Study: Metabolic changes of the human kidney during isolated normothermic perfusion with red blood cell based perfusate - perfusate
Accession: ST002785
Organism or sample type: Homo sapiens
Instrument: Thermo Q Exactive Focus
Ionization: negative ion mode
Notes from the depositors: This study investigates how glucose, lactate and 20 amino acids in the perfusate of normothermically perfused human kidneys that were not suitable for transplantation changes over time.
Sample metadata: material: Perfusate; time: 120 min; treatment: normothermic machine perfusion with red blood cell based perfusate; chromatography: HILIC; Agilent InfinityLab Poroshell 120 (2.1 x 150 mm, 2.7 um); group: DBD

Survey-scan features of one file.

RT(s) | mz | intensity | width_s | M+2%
117 | 128.950 | 1.2e5 | 6 | -
117 | 124.984 | 1.1e5 | 12 | -
117 | 336.070 | 1.0e5 | 6 | -
117 | 118.969 | 9.7e4 | 8 | -
117 | 152.939 | 7.1e4 | 6 | -
117 | 230.012 | 7.1e4 | 4 | -
117 | 133.923 | 4.7e4 | 5 | -
117 | 344.036 | 3.9e4 | 6 | -
117 | 186.973 | 3.8e4 | 4 | -
117 | 214.859 | 3.5e4 | 8 | -
117 | 283.047 | 3.5e4 | 4 | -
117 | 116.972 | 2.8e5 | 10 | -
117 | 113.926 | 1.2e5 | 6 | -
117 | 176.983 | 1.0e5 | 5 | -
117 | 224.077 | 5.5e4 | 6 | -
117 | 207.012 | 5.3e4 | 6 | -
118 | 260.023 | 1.8e5 | 5 | -
118 | 110.975 | 1.0e5 | 10 | -
118 | 232.979 | 3.7e4 | 4 | -
118 | 156.001 | 2.2e5 | 6 | -
118 | 217.034 | 8.8e4 | 4 | -
118 | 223.020 | 4.9e4 | 4 | -
118 | 135.047 | 4.2e4 | 3 | -
119 | 89.015 | 1.6e5 | 4 | -
119 | 120.035 | 1.1e5 | 6 | -
119 | 95.980 | 4.4e4 | 6 | -
119 | 194.049 | 4.3e4 | 4 | -
119 | 76.970 | 4.0e4 | 6 | -
119 | 201.067 | 2.9e5 | 4 | -
119 | 339.199 | 2.4e5 | 6 | 12
119 | 122.975 | 1.7e5 | 6 | -
119 | 213.963 | 1.5e5 | 6 | -
119 | 158.049 | 1.4e5 | 6 | -
119 | 309.279 | 1.2e5 | 3 | -
119 | 180.033 | 6.9e4 | 6 | -
119 | 286.038 | 6.8e4 | 7 | -
119 | 176.884 | 5.9e4 | 8 | -
119 | 160.046 | 5.3e4 | 6 | -
119 | 239.997 | 5.1e4 | 4 | -
119 | 249.099 | 4.3e4 | 5 | -
